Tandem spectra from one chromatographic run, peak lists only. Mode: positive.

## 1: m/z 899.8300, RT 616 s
#mass/charge	int
339.2896	14
550.4908	10
575.5023	31
576.5053	52
577.5187	23
578.5206	38
598.4899	16
599.5013	57
600.5042	89
601.5176	44
602.5198	75
603.5327	51
604.5354	86
625.5170	21
626.5206	47
628.5369	14
864.7498	18
882.7592	100

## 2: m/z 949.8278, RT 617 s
#mass/charge	int
311.2368	6
339.2891	11
340.2921	6
601.5157	14
602.5198	23
603.5330	62
604.5362	100
625.5173	16
626.5201	33
627.5322	19
628.5355	37
648.5032	13
649.5161	18
650.5206	43
651.5319	6
652.5367	14
676.5347	5
932.7751	51

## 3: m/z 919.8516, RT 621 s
#mass/charge	int
88.1136	20
613.8902	35
614.8954	100
615.8978	30
919.8417	96

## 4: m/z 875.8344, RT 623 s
#mass/charge	int
263.2370	8
264.2405	4
265.2524	4
313.2741	5
339.2898	4
574.4902	4
575.4999	69
576.5031	92
577.5148	68
578.5181	90
601.5152	71
602.5189	100
603.5345	19
604.5336	29
840.7505	8
858.7585	48
872.9888	5

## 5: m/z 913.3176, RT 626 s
#mass/charge	int
264.2681	5
591.5313	27
592.5348	18
608.8586	21
609.8672	26
610.8708	22
611.8749	16
612.8788	7
613.5173	6
614.5176	4
614.6250	4
625.5200	7
626.5199	5
894.8594	20
895.8639	11
896.7776	5
905.7497	4
913.3199	100

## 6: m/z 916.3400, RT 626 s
#mass/charge	int
610.8674	4
611.8776	42
612.8837	37
613.8892	14
614.8918	1
916.3359	100

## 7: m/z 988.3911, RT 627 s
#mass/charge	int
88.0772	6
88.1137	45
102.1296	3
606.6160	4
632.6295	4
641.5436	6
667.5701	4
882.8486	4
888.8772	8
905.7555	7
906.7571	100
907.5134	7
930.7480	9

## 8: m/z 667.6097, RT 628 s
#mass/charge	int
369.3506	26
370.3545	89
371.3580	100
372.3617	47
667.6086	69

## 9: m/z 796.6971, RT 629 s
#mass/charge	int
100.1112	12
184.0729	10
327.2234	2
368.1630	3
369.3384	5
369.3501	3
370.3436	3
523.4462	4
523.4804	29
537.4960	3
551.4956	13
551.5167	2
579.5566	5
695.5697	51
736.5052	8
763.5152	2
796.7084	100

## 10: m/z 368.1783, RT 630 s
#mass/charge	int
88.1166	100
102.1312	51
160.1224	39
351.2463	19

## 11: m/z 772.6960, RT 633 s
#mass/charge	int
83.0874	2
100.1135	23
343.1922	2
344.1964	1
369.3418	1
772.6951	100

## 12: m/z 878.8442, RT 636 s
#mass/charge	int
549.4858	4
575.5029	5
576.5051	17
577.5140	45
578.5212	91
579.5247	100
580.5360	16
581.5391	16
603.5327	17
604.5370	61
605.5392	75
607.5580	5
861.7781	6

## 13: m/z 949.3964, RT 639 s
#mass/charge	int
88.1140	2
102.1278	5
603.5300	3
605.5432	3
611.8711	3
612.8849	15
613.8874	12
614.8930	1
627.5295	2
629.5468	6
631.5709	2
643.9236	2
643.9473	2
644.9422	34
645.9449	16
928.8285	1
946.7498	1
949.4005	100

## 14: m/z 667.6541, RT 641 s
#mass/charge	int
135.1175	3
147.1173	4
161.1329	5
243.2112	3
369.3511	79
370.3546	100

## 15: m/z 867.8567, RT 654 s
#mass/charge	int
579.5325	62
580.5355	100

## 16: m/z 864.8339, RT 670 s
#mass/charge	int
563.5386	13
565.5512	66
577.5164	14
579.5347	3
591.5676	84
593.5856	8
619.5981	5
647.6301	5
847.8063	14
864.8256	100

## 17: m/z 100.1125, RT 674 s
#mass/charge	int
53.0418	4
55.0580	100
83.0878	74
100.1141	66

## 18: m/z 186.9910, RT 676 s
#mass/charge	int
67.0621	4
85.9469	13
102.0889	5
103.0503	4
104.9932	100
105.0253	3
113.9414	4
127.9569	46
128.0888	6
145.0995	27
145.9690	8
169.9670	72

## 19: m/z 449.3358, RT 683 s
#mass/charge	int
59.0629	50
88.1135	2
102.1295	2
350.3405	10
449.3393	100

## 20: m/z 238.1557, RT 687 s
#mass/charge	int
84.0827	15
88.1131	67
95.0262	5
109.0386	3
112.0522	13
136.0467	4
137.0362	7
137.0704	5
154.0590	10
154.0979	11
155.0833	9
165.0897	5
179.0818	4
196.1066	19
196.1440	32
203.0917	4
221.1485	18
238.1546	100

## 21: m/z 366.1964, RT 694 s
#mass/charge	int
88.1137	63
201.0466	12
223.1095	5
279.0930	100
283.1354	4
366.2002	37

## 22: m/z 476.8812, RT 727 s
#mass/charge	int
128.9545	22
263.0210	29
269.0381	31
372.9379	21
398.8304	30
398.8505	82
398.9395	22
416.8492	100
416.8733	22
416.9029	47
416.9187	17
416.9720	28
433.0380	23
440.8849	31
440.8997	17
458.8765	29
458.8973	55
459.2811	35

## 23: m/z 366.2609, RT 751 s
#mass/charge	int
88.1135	67
201.0457	10
223.1085	3
279.0931	100
282.1825	3
331.2490	4
366.2608	25

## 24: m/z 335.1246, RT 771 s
#mass/charge	int
88.1132	9
104.9930	1
116.1421	1
149.0230	15
205.0872	2
205.9167	2
214.9424	1
223.0959	1
234.1577	1
247.0210	2
251.1497	1
252.1329	2
252.1678	1
253.0216	2
274.9656	1
290.8990	1
293.2043	2
335.1256	100

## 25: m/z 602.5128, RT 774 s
#mass/charge	int
88.0769	7
88.1136	33
525.2245	2
602.5064	100

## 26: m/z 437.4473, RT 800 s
#mass/charge	int
88.1135	100
102.1293	6
149.0222	19
150.0273	10
167.0339	5
338.3382	5
350.1894	5
350.2236	6
350.3426	32
354.2054	6
377.1933	12
377.2448	21
392.2874	29
420.3198	4
437.4455	76

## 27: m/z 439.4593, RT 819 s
#mass/charge	int
88.1134	100
89.1153	3
100.1141	4
102.1286	14
352.1967	11
352.2275	6
352.3576	38
379.2489	4
398.2929	8
422.3511	4
439.4611	76

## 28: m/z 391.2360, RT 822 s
#mass/charge	int
149.0237	100
167.0342	13
279.1595	8

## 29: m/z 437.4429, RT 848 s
#mass/charge	int
88.1134	100
102.1284	5
149.0220	22
150.0257	9
256.9650	8
280.1618	5
336.1976	6
350.2147	8
350.3419	37
354.1722	5
354.2022	4
354.2153	4
377.1907	10
377.2428	19
391.2779	5
392.2867	32
420.3171	6
437.4449	74

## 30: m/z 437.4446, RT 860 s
#mass/charge	int
88.1134	100
102.1284	6
149.0228	20
150.0260	10
256.9650	3
280.1603	3
338.2068	5
338.3362	3
350.2198	13
350.3399	31
354.1986	6
377.1998	13
377.2439	15
391.2844	3
392.2865	34
395.2404	3
402.3327	3
437.4451	77

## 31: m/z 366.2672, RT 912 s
#mass/charge	int
88.1132	61
201.0459	9
223.1077	4
279.0929	100
331.2548	4

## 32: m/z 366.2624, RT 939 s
#mass/charge	int
88.1133	63
201.0460	10
279.0933	100
331.2518	3
366.2607	23

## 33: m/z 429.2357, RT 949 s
#mass/charge	int
59.0641	1
88.1137	7
89.1169	2
100.1146	1
101.1141	1
102.1288	5
103.1327	2
165.0919	5
308.9233	1
308.9593	1
324.9837	1
342.2067	1
368.9883	2
369.1232	1
371.1567	1
383.3276	3
385.0058	1
429.2399	100

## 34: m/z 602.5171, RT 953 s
#mass/charge	int
88.0766	22
88.1134	100
417.2396	4

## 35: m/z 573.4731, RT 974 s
#mass/charge	int
59.0632	100
88.1134	5
182.1675	5
183.1873	4
253.9827	4
261.1088	3
356.2881	5
384.3173	5
415.2680	3
453.1807	4
455.2219	5
513.1798	7
513.2480	3
513.2769	3
538.3383	5

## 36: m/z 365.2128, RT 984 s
#mass/charge	int
84.0818	37
88.1139	51
185.0418	49
203.0536	100
222.1238	48
245.0113	35
263.0166	66
264.1326	42
264.1726	36
278.1852	42
281.1943	45
282.1388	58
304.9576	45
304.9725	44
320.9792	83
323.1707	35
323.2105	48
330.2477	32

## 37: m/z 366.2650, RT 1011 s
#mass/charge	int
88.1136	60
201.0465	10
223.1055	3
279.0936	100
331.2531	3
366.2601	22

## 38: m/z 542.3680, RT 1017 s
#mass/charge	int
88.1135	3
196.9765	6
206.9975	4
222.9923	7
225.0061	32
235.0273	12
237.0425	3
253.0379	14
465.2971	5
477.2943	3
495.2961	7
507.3330	85
524.3555	5
525.3474	17
525.3995	3
542.3738	100

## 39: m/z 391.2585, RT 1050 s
#mass/charge	int
149.0237	100
167.0342	13
279.1593	8

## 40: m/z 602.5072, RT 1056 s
#mass/charge	int
88.0769	7
88.1135	29
413.2606	1
525.2104	1
602.5057	100

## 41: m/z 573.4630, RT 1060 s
#mass/charge	int
59.0632	20
88.1141	1
183.1852	3
253.9867	1
413.2661	1
414.2803	1
415.2749	2
453.1898	1
455.2223	1
513.1816	1
513.2341	2
538.3228	1
556.4333	2
573.4640	100

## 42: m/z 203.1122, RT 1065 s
#mass/charge	int
62.9316	3
82.9989	96
98.0975	32
101.0091	67
101.9505	12
102.0904	11
102.1294	15
142.9780	4
143.0204	17
143.0552	100
144.0807	4
161.0993	6
161.9679	6
162.0075	4
162.0340	33
173.1063	9
190.0402	12
203.1123	43

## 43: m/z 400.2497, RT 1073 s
#mass/charge	int
88.0771	28
88.1136	100
100.1122	6
271.1525	6
383.2819	8
400.2469	54

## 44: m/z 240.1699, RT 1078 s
#mass/charge	int
73.0301	4
84.0834	13
85.0413	40
127.0874	100
139.0849	5
141.1022	6
155.1194	12
156.0421	9
164.0792	4
171.0851	4
180.9795	12
181.0605	16
195.1204	15
198.0857	17
198.1195	22
198.1613	4
223.1156	6
240.1703	43

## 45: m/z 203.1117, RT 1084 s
#mass/charge	int
82.9987	100
98.0962	6
101.0089	75
101.9518	4
102.0921	3
102.9726	5
143.0183	20
143.0554	96
161.0681	4
161.9689	7
162.0321	4
168.1037	3
173.1036	6
188.1280	3
203.1123	38

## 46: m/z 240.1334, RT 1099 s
#mass/charge	int
84.0815	4
85.0418	27
88.1142	2
89.0591	2
111.0586	2
127.0871	53
149.0223	5
155.1169	2
164.0844	2
180.9759	8
181.0974	3
181.1323	2
195.1242	8
198.0886	6
198.1251	6
223.1189	6
223.1540	4
240.1347	100

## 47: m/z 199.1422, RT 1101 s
#mass/charge	int
54.9874	10
57.9383	8
74.0301	5
84.0805	6
97.9944	9
98.9615	10
98.9768	48
100.1105	11
113.9868	8
116.9465	6
138.9678	8
140.0013	4
157.0978	33
157.9745	48
158.0124	35
181.0118	4
181.1230	9
199.1425	100

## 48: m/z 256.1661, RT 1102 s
#mass/charge	int
84.0829	11
85.0412	11
89.0633	7
101.1093	8
105.0349	22
127.0501	6
127.0861	31
133.0863	8
143.1199	6
154.9772	15
155.0842	10
163.0751	70
173.0927	6
173.1276	8
197.0900	8
214.1549	18
239.1423	100
256.1700	77

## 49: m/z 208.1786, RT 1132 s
#mass/charge	int
59.0655	6
66.0387	2
83.0622	2
88.1145	4
105.0717	2
106.9651	4
107.0541	13
123.0917	2
124.0869	49
125.0723	3
149.0596	32
149.1098	3
166.0591	5
166.1000	7
166.1337	43
190.1214	2
191.1248	5
208.1801	100

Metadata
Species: Homo sapiens
Material: plasma
Method: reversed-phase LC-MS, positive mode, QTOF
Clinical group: healthy control
Treatment: peak exercise
Project: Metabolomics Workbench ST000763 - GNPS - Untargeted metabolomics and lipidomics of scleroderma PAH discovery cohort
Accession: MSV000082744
